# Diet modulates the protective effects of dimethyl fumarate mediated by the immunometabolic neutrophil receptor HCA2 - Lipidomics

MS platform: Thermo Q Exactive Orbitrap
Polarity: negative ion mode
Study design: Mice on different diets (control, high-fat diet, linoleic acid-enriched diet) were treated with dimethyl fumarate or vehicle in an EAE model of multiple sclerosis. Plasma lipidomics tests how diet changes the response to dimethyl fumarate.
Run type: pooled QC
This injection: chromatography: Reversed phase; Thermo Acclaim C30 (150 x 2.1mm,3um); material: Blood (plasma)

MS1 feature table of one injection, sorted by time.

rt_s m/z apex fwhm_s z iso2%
579 2577.655 4.0e5 21 1 -
579 2529.685 3.2e5 14 1 63
579 1830.103 2.9e5 17 1 76
579 967.553 2.8e5 24 - -
579 2646.639 2.8e5 14 - -
579 2682.645 2.7e5 14 1 -
579 2670.637 2.6e5 14 - -
579 2659.648 2.5e5 27 - -
579 2570.694 2.5e5 17 1 76
579 2568.670 2.5e5 20 - -
579 2518.679 2.2e5 18 1 105
579 2428.677 1.9e5 37 - -
579 1015.509 1.7e5 14 - -
579 2591.658 1.5e5 30 1 -
579 869.568 1.4e5 17 - -
579 2535.691 1.4e5 20 - -
579 2539.687 1.4e5 14 - -
579 2595.679 1.1e5 17 - -
579 2599.668 1.0e5 34 - -
583 819.578 5.8e5 13 - -
583 1805.099 3.8e5 20 1 55
583 1686.176 2.4e5 20 1 -
583 808.513 2.2e5 13 1 -
583 1711.103 2.0e5 24 - -
583 2628.668 1.9e5 17 - -
583 2680.636 1.8e5 20 - -
583 2612.665 1.5e5 18 1 -
583 2588.655 1.4e5 20 1 -
583 2649.649 1.3e5 13 - -
583 2621.642 1.2e5 24 - -
583 1780.089 1.2e5 30 - -
586 750.546 5.5e5 17 1 -
586 1089.514 4.7e5 21 - -
586 756.519 4.2e5 13 - -
586 814.501 3.6e5 13 - -
586 1787.134 3.3e5 17 1 -
586 899.569 2.9e5 13 - -
586 1730.153 2.6e5 24 1 79
586 1157.498 2.0e5 13 - -
586 1842.124 2.0e5 31 - -
586 1874.092 1.9e5 13 1 -
586 1899.101 1.5e5 13 1 -
586 892.609 1.4e5 20 - -
589 736.551 3.7e5 13 1 -
589 1750.124 3.0e5 25 1 30
589 1014.569 2.9e5 17 - -
589 782.531 2.8e5 38 1 -
589 1626.166 2.2e5 14 - -
589 1786.153 1.0e5 14 - -
589 1002.571 1.0e5 19 - -
592 791.608 6.4e5 14 1 -
592 919.618 5.5e5 17 1 -
592 1646.132 4.9e5 14 - -
592 1713.111 4.0e5 14 - -
592 976.553 3.6e5 17 1 -
592 1725.115 3.6e5 14 1 -
592 987.605 2.7e5 14 - -
592 1657.133 2.4e5 14 1 -
592 1781.101 2.2e5 14 - -
592 894.549 1.3e5 20 - -
592 1793.103 1.2e5 14 - -
592 1760.133 1.2e5 14 - -
592 1917.070 1.2e5 17 - -
592 1055.594 1.1e5 14 - -
592 1943.088 9.2e4 17 - -
592 946.536 9.0e4 17 - -
592 1861.089 8.4e4 20 - -
596 1065.515 5.9e5 14 1 -
596 1133.502 2.8e5 14 - -
596 1044.542 1.7e5 14 - -
600 832.514 5.7e5 17 1 19
600 777.542 5.7e5 13 - -
600 900.501 2.8e5 13 1 -
603 816.520 2.9e5 27 - -
603 938.536 2.4e5 25 1 -
603 1006.524 1.8e5 27 1 -
603 1074.510 1.2e5 13 - -
605 1016.544 4.3e5 12 - -
605 774.545 2.9e5 13 - -
605 726.547 2.6e5 16 1 -
605 1571.145 7.6e4 12 - -
609 974.573 5.4e5 17 1 -
609 806.537 4.4e5 13 1 -
609 1020.540 4.3e5 16 - -
609 1042.561 3.3e5 13 - -
609 1088.527 2.9e5 16 - -
609 858.528 1.2e5 12 - -
609 1790.110 8.1e4 20 1 -
611 1600.159 5.8e5 14 1 54
611 779.583 5.2e5 10 - -
611 1622.174 5.1e5 17 1 62
611 1100.527 4.9e5 37 1 24
611 1669.151 4.6e5 14 1 -
611 762.567 4.0e5 37 1 -
611 1596.159 3.7e5 17 1 56
611 910.580 3.3e5 20 1 -
611 293.176 3.2e5 41 - -
611 1058.556 3.1e5 40 1 -
611 1736.135 2.9e5 10 1 -
611 1626.174 2.6e5 27 1 -
611 1759.163 2.4e5 17 1 -
611 1168.515 2.3e5 31 - -
611 786.532 2.0e5 13 - -
611 782.572 2.0e5 39 - -
611 1694.166 1.9e5 10 1 71
611 978.567 1.7e5 31 - -
611 1827.143 1.6e5 10 - -
611 1762.154 1.4e5 16 - -
611 1872.105 1.3e5 13 - -
611 1830.136 1.1e5 13 - -
611 1952.091 1.1e5 24 - -
611 1785.155 1.1e5 13 - -
615 1748.128 5.2e5 17 1 -
615 752.525 4.4e5 14 - -
615 1691.176 3.9e5 21 1 -
615 1816.119 3.0e5 21 1 68
615 1776.149 2.9e5 21 1 -
615 664.329 2.3e5 17 - -
615 845.566 2.1e5 14 - -
615 1842.133 2.0e5 25 1 70
615 1884.108 1.9e5 23 1 66
615 1648.191 1.9e5 14 - -
615 1910.116 1.3e5 23 1 -
615 854.678 1.2e5 23 - -
615 2542.725 1.1e5 17 - -
615 2531.701 1.0e5 22 - -
615 854.508 9.8e4 17 - -
615 2463.731 9.6e4 17 - -
615 2601.695 9.1e4 21 - -
619 1757.177 5.9e5 21 - -
619 1800.145 3.8e5 17 - -
619 1716.192 2.9e5 15 - -
619 1650.182 2.9e5 17 1 -
619 1653.181 1.4e5 17 - -
619 2584.713 1.3e5 15 - -
623 955.554 5.7e5 11 - -
623 1721.158 4.0e5 15 - -
623 844.596 3.8e5 25 - -
623 1678.185 3.4e5 10 - -
623 1746.168 3.1e5 15 1 -
623 960.595 2.9e5 14 - -
623 2447.742 2.6e5 14 1 -
623 1789.141 2.4e5 15 - -
623 1814.145 1.6e5 21 1 -
623 1857.126 1.1e5 23 - -
623 1697.144 1.1e5 17 - -
623 2626.704 9.9e4 17 - -
626 864.613 6.2e5 21 1 -
626 773.535 4.9e5 14 - -
626 801.615 4.3e5 18 - -
626 728.561 4.2e5 21 - -
626 1774.143 3.8e5 24 1 -
626 877.647 2.9e5 14 - -
626 1656.143 2.6e5 28 - -
626 1562.133 2.4e5 24 1 -
626 2473.748 1.7e5 19 - -
626 1724.130 1.5e5 25 - -
626 1076.534 1.4e5 21 - -
626 2422.740 1.3e5 19 - -
626 858.607 8.7e4 21 - -
630 815.600 5.7e5 21 - -
630 1535.174 5.7e5 15 1 -
630 1008.541 4.4e5 21 1 -
630 836.583 4.4e5 21 - -
630 1675.115 3.3e5 11 - -
630 2465.730 2.7e5 37 1 -
630 2348.722 2.7e5 15 - -
630 2533.704 1.6e5 25 1 -
630 1558.110 1.2e5 29 - -
630 2505.710 1.0e5 24 - -
633 2397.735 5.1e5 18 1 -
633 1584.118 4.8e5 15 - -
633 2367.706 3.1e5 15 - -
633 1548.158 2.6e5 15 1 -
633 1770.126 2.1e5 21 - -
633 991.509 2.0e5 14 - -
633 1018.494 1.7e5 14 - -
636 950.508 5.7e5 14 1 41
636 848.603 5.6e5 18 1 -
636 796.547 5.3e5 14 1 -
636 1578.166 5.2e5 14 1 -
636 1647.150 4.7e5 18 - -
636 750.544 4.5e5 24 - -
636 821.565 4.5e5 18 1 -
636 886.581 4.2e5 14 - -
636 1554.122 3.8e5 14 1 86
636 2528.685 3.0e5 14 1 -
636 1581.143 2.9e5 14 - -
636 1603.166 2.4e5 42 - -
636 1646.155 2.3e5 18 - -
636 281.248 2.0e5 18 - -
636 2407.711 1.9e5 14 - -
636 964.524 1.8e5 14 - -
636 1623.113 1.6e5 14 1 -
636 2409.703 1.6e5 14 - -
636 2340.711 1.5e5 14 - -
636 934.535 1.5e5 20 - -
641 1727.146 5.5e5 24 - -
641 740.525 4.9e5 25 - -
641 1768.114 3.9e5 18 - -
641 2486.710 3.3e5 14 - -
641 1710.078 2.5e5 14 1 -
641 812.543 1.8e5 18 - -
641 918.556 1.1e5 14 - -
644 844.608 6.0e5 21 - -
644 2441.724 4.7e5 21 1 -
644 2468.742 4.4e5 17 1 -
647 1601.133 4.9e5 13 - -
647 1750.147 4.9e5 19 - -
647 1604.161 2.7e5 31 - -
647 808.552 2.4e5 17 - -
647 1610.145 2.3e5 34 - -
650 839.603 6.2e5 16 - -
650 898.619 5.9e5 16 1 -
650 871.578 5.8e5 19 - -
650 2517.754 5.0e5 19 1 -
650 795.517 4.3e5 16 - -
650 1679.206 4.0e5 12 1 -
650 1657.155 2.4e5 54 - -
650 2499.776 1.7e5 12 1 -
650 821.595 1.4e5 26 - -
653 1000.520 4.9e5 16 - -
653 936.598 4.8e5 19 1 -
653 854.728 3.7e5 12 - -
653 1654.155 3.6e5 12 1 -
653 700.528 3.0e5 13 - -
653 984.553 2.0e5 12 - -
653 2464.732 1.9e5 19 - -
653 1153.587 1.9e5 12 - -
653 1002.526 1.6e5 16 - -
653 2532.724 1.5e5 37 - -
653 1749.162 1.5e5 12 - -
653 1746.188 1.4e5 12 - -
656 438.098 5.7e5 25 - -
656 2609.734 5.3e5 16 1 -
656 2677.717 2.3e5 13 - -
659 2508.742 3.4e5 10 - -
659 840.610 2.9e5 25 1 -
659 2587.742 2.5e5 16 - -
659 1758.188 1.8e5 16 - -
663 1742.148 6.0e5 13 - -
663 1700.168 4.3e5 19 1 -
663 2484.747 3.9e5 13 - -
663 2561.734 3.5e5 32 1 -
666 2376.756 5.4e5 15 1 -
666 2458.735 5.1e5 13 1 -
666 774.545 3.1e5 16 - -
666 1502.116 2.8e5 12 - -
666 1677.157 2.6e5 15 - -
666 2498.763 1.6e5 25 - -
666 2446.765 1.1e5 21 - -
666 339.200 7.8e4 29 - -
670 266.981 6.2e5 15 - -
670 847.583 6.2e5 29 1 -
670 267.092 5.1e5 15 - -
670 266.869 4.4e5 15 3 -
670 976.528 3.7e5 25 - -
670 1633.181 3.4e5 18 1 31
670 831.251 3.1e5 18 - -
670 1699.188 3.0e5 15 - -
670 831.208 2.8e5 12 - -
670 960.550 2.7e5 29 - -
670 2415.773 2.2e5 12 1 102
670 279.233 2.1e5 12 - -
670 404.047 2.0e5 12 - -
670 699.495 1.9e5 15 - -
670 1129.592 1.9e5 25 - -
673 1606.155 6.1e5 21 1 84
673 584.525 4.6e5 12 - -
673 2392.745 3.4e5 18 1 72
673 581.527 3.0e5 11 - -
673 978.527 2.0e5 25 - -
673 266.972 1.8e5 12 - -
673 944.570 1.7e5 25 - -
673 2487.749 1.6e5 21 - -
673 2462.745 1.4e5 28 - -
673 274.534 1.2e5 18 - -
673 274.646 1.2e5 15 - -
673 274.422 9.4e4 15 - -
673 281.977 5.6e4 15 - -
675 912.593 6.0e5 29 1 -
675 850.563 3.6e5 25 1 -
675 736.526 2.5e5 12 - -
675 1746.148 1.2e5 25 1 -
675 1605.194 1.1e5 56 - -
678 862.597 6.3e5 18 - -
678 792.557 3.1e5 16 - -
678 838.557 2.1e5 30 - -
678 758.538 1.9e5 16 - -
678 2563.747 1.6e5 13 - -
678 1766.178 1.2e5 19 1 -
681 842.593 5.9e5 16 1 -
681 1649.158 5.1e5 13 1 -
681 1688.092 4.3e5 10 1 -
681 2605.726 3.7e5 16 1 -
681 2475.696 2.3e5 13 - -
681 1658.156 1.8e5 19 - -
681 827.565 1.8e5 31 - -
681 1702.165 1.7e5 16 - -
681 1769.148 1.6e5 16 - -
681 778.564 1.5e5 35 - -
681 1815.136 9.5e4 16 - -
684 902.518 5.3e5 16 1 -
684 931.553 5.0e5 13 1 -
684 1888.133 4.9e5 21 1 66
684 888.550 3.5e5 16 1 38
684 1757.094 2.9e5 13 - -
684 970.505 2.7e5 13 1 -
684 1717.143 2.4e5 13 - -
684 1777.162 2.0e5 13 - -
684 1744.135 1.9e5 13 - -
684 2673.716 1.4e5 13 1 -
684 915.570 1.4e5 51 - -
684 793.622 1.3e5 16 - -
684 2741.688 1.1e5 13 1 -
684 1838.134 1.0e5 13 - -
684 1834.164 1.0e5 13 - -
684 1771.147 7.6e4 13 - -
688 892.609 6.1e5 18 1 -
688 854.647 4.9e5 16 1 -
688 956.540 3.3e5 18 1 44
688 876.538 3.2e5 16 1 -
688 1956.123 2.9e5 16 1 57
688 990.572 2.6e5 18 1 -
688 980.585 2.2e5 21 1 -
688 872.565 2.1e5 21 - -
688 1048.570 1.9e5 21 1 -
688 2024.109 1.4e5 18 1 83
688 1845.146 1.4e5 13 - -
688 921.632 1.3e5 16 - -
688 1184.548 1.2e5 13 - -
688 1028.540 1.2e5 35 - -
688 1096.528 1.1e5 13 - -
688 2092.094 1.1e5 13 1 -
688 1879.113 1.1e5 13 - -
688 1726.150 1.1e5 18 - -
688 1810.119 9.9e4 13 1 107
688 1905.125 8.4e4 16 1 -
688 1795.140 7.1e4 18 - -
692 1170.532 6.3e5 18 1 20
692 1238.517 3.5e5 15 1 -
692 1024.528 2.3e5 18 1 -
692 1306.505 2.0e5 13 - -
692 1092.514 1.8e5 16 - -
692 1058.560 1.4e5 13 - -
692 1116.561 1.4e5 13 - -
692 1051.546 1.3e5 53 - -
692 1044.515 1.2e5 18 - -
695 789.616 3.0e5 14 1 -
695 908.597 2.1e5 14 - -
695 1618.945 1.6e5 14 1 -
695 769.560 1.4e5 11 - -
695 940.559 1.2e5 32 - -
697 762.568 4.8e5 18 1 -
697 1528.134 4.4e5 11 1 -
697 792.580 4.2e5 18 1 -
697 879.662 3.5e5 14 - -
697 1596.121 3.5e5 11 1 -
697 1014.492 3.0e5 11 - -
697 780.593 1.6e5 14 - -
697 936.595 1.1e5 14 1 -
697 1626.210 7.9e4 11 - -
700 1734.191 5.9e5 16 1 -
700 1578.149 5.2e5 12 - -
700 361.164 5.2e5 56 - -
700 1152.560 4.2e5 25 1 28
700 1802.180 4.0e5 16 1 -
700 1646.134 3.6e5 12 - -
700 814.599 3.1e5 22 1 -
700 1870.168 2.2e5 16 - -
700 1220.547 2.2e5 27 - -
700 890.586 2.0e5 16 - -
700 1938.154 1.6e5 9 - -
700 1006.553 1.3e5 19 - -
700 974.613 1.3e5 12 - -
700 934.617 1.2e5 12 - -
700 1288.535 1.1e5 28 1 -
700 1074.536 9.8e4 22 - -
700 1076.543 7.2e4 29 - -
703 1642.202 5.9e5 17 1 64
703 788.583 5.8e5 19 1 -
703 894.624 5.6e5 17 1 -
703 1784.207 5.6e5 13 1 68
703 1554.148 4.9e5 13 1 -
703 1896.180 4.2e5 19 1 62
703 1710.189 3.9e5 22 1 49
703 870.580 3.9e5 17 1 -
703 1852.194 3.2e5 13 1 82
703 886.581 3.2e5 25 1 -
703 1622.133 2.4e5 13 1 -
703 962.611 2.3e5 17 1 -
703 1779.180 2.3e5 27 1 29
703 897.599 2.1e5 17 - -
703 1920.177 2.1e5 11 1 70
703 938.567 1.9e5 17 1 -
703 2571.793 1.9e5 14 1 -
703 1846.165 1.8e5 30 1 -
703 724.531 1.6e5 9 - -
703 1030.600 1.4e5 19 - -
703 2639.781 1.3e5 14 1 -
